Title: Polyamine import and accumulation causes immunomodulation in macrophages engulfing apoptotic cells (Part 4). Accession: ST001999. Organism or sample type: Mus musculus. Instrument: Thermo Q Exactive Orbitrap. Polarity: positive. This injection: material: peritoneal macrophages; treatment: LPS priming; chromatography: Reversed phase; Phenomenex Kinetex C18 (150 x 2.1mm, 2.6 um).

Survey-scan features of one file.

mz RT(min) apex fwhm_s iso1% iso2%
91.505 4.07 6.7e5 9 - -
124.039 4.07 1.6e5 17 - -
164.067 4.08 1.4e5 6 - -
220.935 4.08 2.9e5 12 - -
207.501 4.08 2.2e5 2 - -
168.993 4.08 2.0e5 13 - -
331.914 4.08 1.6e5 21 - -
354.931 4.08 1.3e5 3 - -
147.970 4.09 8.5e5 12 - -
182.992 4.09 7.3e5 16 - -
245.993 4.09 2.5e5 15 - -
98.962 4.09 1.7e5 5 - -
167.991 4.09 1.0e5 3 - -
88.510 4.09 1.2e6 13 - -
197.000 4.09 4.1e5 19 - -
155.001 4.09 2.6e5 10 - -
184.181 4.09 2.1e5 23 - -
234.459 4.09 1.7e5 4 - -
110.053 4.09 1.6e5 5 - -
170.980 4.10 3.2e5 6 - -
164.979 4.10 2.9e5 22 - -
167.486 4.10 2.2e5 7 - -
199.997 4.10 2.0e5 5 - -
228.019 4.10 1.9e5 12 - -
310.854 4.10 1.3e5 4 - -
82.023 4.10 1.6e5 4 - -
306.891 4.10 1.4e5 3 - -
118.065 4.11 2.4e5 26 - -
155.003 4.11 1.6e5 8 - -
90.507 4.11 1.2e6 3 - -
153.091 4.11 1.1e5 2 - -
211.003 4.12 2.6e5 10 - -
417.845 4.12 1.1e5 2 - -
242.998 4.12 3.7e5 10 - -
170.981 4.12 3.6e5 8 - -
172.996 4.12 3.2e5 11 - -
127.967 4.12 2.8e5 16 - -
214.003 4.12 2.3e5 22 - -
116.018 4.12 1.7e5 3 - -
154.984 4.13 1.0e6 13 - -
83.058 4.13 7.3e5 7 - -
173.988 4.13 2.7e5 12 - -
190.003 4.13 2.5e5 11 - -
89.002 4.13 2.0e5 3 - -
122.964 4.13 1.4e5 3 - -
168.484 4.13 1.2e6 9 - -
294.862 4.13 8.4e5 17 - -
112.520 4.13 8.0e5 8 - -
280.021 4.13 4.2e5 11 - -
175.012 4.13 3.1e5 12 - -
94.066 4.13 2.9e5 32 - -
277.023 4.13 2.2e5 11 - -
112.956 4.13 2.0e5 21 - -
193.929 4.13 2.0e5 6 - -
284.909 4.13 1.5e5 2 - -
206.938 4.13 1.5e5 5 - -
146.973 4.13 1.5e5 6 - -
129.066 4.13 1.4e5 5 - -
234.169 4.13 1.3e5 7 - -
299.912 4.14 1.1e6 13 - -
153.011 4.14 9.2e5 15 - -
349.017 4.14 7.4e5 13 - -
167.982 4.14 6.2e5 15 - -
183.982 4.14 3.2e5 4 - -
189.959 4.14 3.1e5 16 - -
173.956 4.14 2.6e5 10 - -
449.813 4.14 2.0e5 12 - -
243.996 4.14 1.8e5 6 - -
182.998 4.14 1.7e5 5 - -
297.916 4.14 1.6e5 12 - -
213.147 4.14 1.3e5 5 - -
271.893 4.14 1.2e5 3 - -
184.961 4.15 3.7e5 22 - -
258.886 4.15 3.5e5 12 - -
170.469 4.15 3.4e5 8 - -
275.888 4.15 2.5e5 12 - -
288.918 4.15 2.2e5 17 - -
332.885 4.15 1.4e5 3 - -
277.859 4.15 1.3e5 3 - -
354.931 4.15 1.1e5 2 - -
404.815 4.15 7.0e5 16 - -
113.960 4.15 1.9e5 3 - -
138.980 4.15 1.5e5 4 - -
137.987 4.16 1.5e6 24 - -
190.993 4.16 4.1e5 18 - -
302.895 4.16 3.2e5 17 - -
277.965 4.16 2.8e5 12 - -
351.012 4.16 2.5e5 13 - -
187.959 4.16 2.1e5 16 - -
217.954 4.16 1.7e5 13 - -
95.044 4.16 1.5e5 3 - -
136.530 4.16 1.4e5 4 - -
111.985 4.16 9.7e5 17 - -
217.998 4.16 9.4e5 15 - -
303.883 4.16 6.7e5 10 - -
113.960 4.16 2.5e5 10 - -
213.946 4.16 1.5e5 3 - -
260.924 4.16 1.5e5 18 - -
286.891 4.16 1.5e5 3 - -
191.956 4.16 1.3e5 4 - -
